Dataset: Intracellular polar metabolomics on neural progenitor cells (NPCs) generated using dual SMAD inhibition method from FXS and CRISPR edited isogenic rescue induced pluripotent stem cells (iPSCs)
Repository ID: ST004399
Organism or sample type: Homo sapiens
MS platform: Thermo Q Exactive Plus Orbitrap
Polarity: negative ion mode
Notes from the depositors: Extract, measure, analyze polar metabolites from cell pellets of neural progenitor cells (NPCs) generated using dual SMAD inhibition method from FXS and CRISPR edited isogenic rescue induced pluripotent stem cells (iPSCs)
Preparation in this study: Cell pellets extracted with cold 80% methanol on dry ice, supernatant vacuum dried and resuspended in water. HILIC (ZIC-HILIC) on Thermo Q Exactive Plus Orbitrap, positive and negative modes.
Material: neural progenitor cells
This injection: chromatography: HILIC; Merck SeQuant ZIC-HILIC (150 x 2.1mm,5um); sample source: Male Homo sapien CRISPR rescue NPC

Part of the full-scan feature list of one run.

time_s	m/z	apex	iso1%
348	148.043	9.3e5	-
349	83.024	1.3e6	-
349	116.034	8.1e5	-
349	91.029	8.0e5	-
350	411.057	5.2e6	16
351	109.039	1.6e6	6
351	489.034	1.8e6	23
352	134.046	8.1e6	-
352	154.946	2.1e6	-
352	74.023	8.5e5	-
356	94.979	2.2e7	-
356	134.046	8.4e6	-
356	116.034	1.8e6	5
356	98.023	7.8e5	-
358	146.045	1.7e7	6
361	94.979	2.2e7	-
361	106.980	8.5e5	-
362	154.946	4.1e6	-
365	95.979	1.1e6	-
368	94.979	2.2e7	-
368	76.969	6.3e6	-
369	134.046	8.6e6	-
369	154.946	5.5e6	-
369	95.979	1.3e6	-
378	94.979	2.3e7	-
378	134.046	8.8e6	-
378	76.969	6.4e6	-
378	118.040	1.1e6	-
378	91.029	1.0e6	-
379	106.040	8.5e6	-
379	129.018	9.6e5	6
379	96.976	8.6e5	-
384	292.892	1.5e6	-
388	76.969	6.7e6	-
388	116.070	5.0e6	6
390	310.902	9.7e5	-
391	172.957	1.6e7	-
391	161.045	4.4e6	-
391	173.957	1.7e6	-
392	94.979	2.5e7	-
392	154.946	6.7e6	-
392	95.979	1.4e6	-
392	174.954	1.1e6	-
392	96.976	9.9e5	-
394	91.029	1.1e6	-
395	133.013	1.4e6	-
397	83.024	1.8e6	-
398	109.039	2.4e6	-
398	91.029	1.1e6	-
398	136.050	8.2e5	-
404	114.055	2.9e7	5
404	76.969	6.8e6	-
407	180.066	5.9e6	9
407	192.087	1.7e6	8
407	354.032	1.0e6	14
407	237.124	9.3e5	-
409	91.029	9.1e5	-
411	95.979	1.4e6	-
414	170.996	1.9e6	-
415	134.046	8.7e6	-
415	83.024	1.8e6	-
417	216.098	1.3e7	9
418	94.979	2.3e7	-
421	94.979	2.6e7	-
421	76.969	7.2e6	-
421	133.051	8.0e5	-
424	154.946	6.0e6	-
427	106.040	1.2e7	6
427	107.035	7.7e6	4
427	132.056	3.2e6	8
427	145.051	3.0e6	7
427	109.039	2.9e6	-
427	83.024	2.5e6	-
427	91.029	1.6e6	-
427	131.035	1.6e6	-
427	148.051	1.4e6	8
427	122.035	1.3e6	-
427	121.051	1.3e6	-
427	118.040	1.3e6	7
427	92.024	1.2e6	-
427	134.035	1.2e6	-
427	157.051	1.2e6	8
427	82.028	1.1e6	-
427	120.055	1.1e6	-
427	133.051	1.1e6	-
427	136.050	1.1e6	-
427	163.062	1.1e6	-
427	171.067	1.1e6	9
427	130.040	1.0e6	-
427	75.007	1.0e6	-
427	159.067	9.3e5	-
427	105.045	8.8e5	-
427	81.044	8.0e5	-
427	123.055	7.9e5	-
427	82.040	7.9e5	-
431	94.979	2.4e7	-
431	135.029	1.9e7	4
431	76.969	6.8e6	-
431	111.019	2.6e6	5
431	287.052	2.5e6	11
431	90.008	8.1e5	-
432	161.045	4.3e6	-
435	107.035	6.0e6	-
435	76.969	5.1e6	-
437	83.024	1.6e6	-
439	134.046	8.6e6	-
439	215.032	2.4e6	7
439	226.996	1.5e6	7
441	80.915	2.2e6	-
441	78.917	1.8e6	-
441	197.807	1.2e6	-
442	135.029	3.2e6	-
442	245.043	1.2e6	-
442	195.810	9.6e5	-
444	191.055	8.0e6	8
444	131.889	8.3e5	-
444	165.836	8.0e5	-
445	208.934	1.4e7	-
445	106.040	6.2e6	-
445	210.931	5.7e6	-
445	162.841	1.7e6	-
445	164.839	1.5e6	-
445	209.934	1.4e6	-
445	117.018	1.2e6	-
445	163.839	7.9e5	-
447	378.152	1.8e6	15
447	312.908	1.3e6	26
449	129.892	1.5e6	5
450	285.046	3.5e6	5
450	330.919	1.4e6	-
450	406.902	1.0e6	19
451	217.048	2.4e7	6
451	181.071	5.2e6	7
451	284.049	8.9e5	-
452	165.039	1.4e6	6
454	106.040	6.7e6	5
454	96.968	3.2e6	-
454	145.051	1.2e6	-
458	96.968	3.9e6	-
458	131.889	1.3e6	-
458	98.965	1.3e6	-
458	310.902	1.2e6	-
458	292.892	1.1e6	-
458	364.889	9.7e5	24
458	290.088	8.6e5	12
458	370.869	8.0e5	25
459	92.927	2.4e6	-
459	302.066	2.1e6	14
459	94.924	1.7e6	-
459	133.013	1.5e6	-
459	115.002	1.3e6	-
459	176.056	1.0e6	-
459	112.984	8.5e5	-
461	130.888	1.4e7	-
461	128.891	1.2e7	12
461	117.018	8.9e6	7
461	232.924	6.8e6	-
461	132.885	5.7e6	9
461	161.045	4.9e6	-
461	258.921	1.4e6	-
461	233.924	1.1e6	-
461	73.028	1.1e6	7
461	276.932	8.8e5	-
461	286.912	5.1e6	-
461	288.909	2.2e6	-
462	308.099	2.4e6	12
462	119.034	9.0e5	-
463	275.054	1.2e6	8
464	215.032	4.5e7	7
464	162.838	8.5e5	-
464	133.049	8.2e5	-
465	134.046	1.0e7	-
465	89.023	3.3e6	-
465	226.996	1.8e6	8
465	113.023	1.4e6	-
465	73.028	1.0e6	-
465	160.841	8.3e5	-
467	94.979	1.8e7	-
467	106.040	7.9e6	-
467	145.051	2.0e6	-
467	109.039	1.8e6	-
467	197.807	1.4e6	-
467	83.024	1.3e6	-
467	195.810	1.1e6	-
467	75.007	1.0e6	-
467	148.051	1.0e6	-
467	95.979	9.1e5	-
467	92.024	8.4e5	-
467	91.029	8.1e5	-
469	125.023	2.3e6	-
469	74.023	8.8e5	-
471	118.050	6.8e6	5
471	124.039	8.4e5	10
474	94.979	2.2e7	-
474	195.050	5.9e6	7
475	134.046	1.2e7	-
475	131.034	2.3e6	-
475	75.007	8.9e5	-
477	88.039	5.3e6	-
477	154.061	3.1e6	7
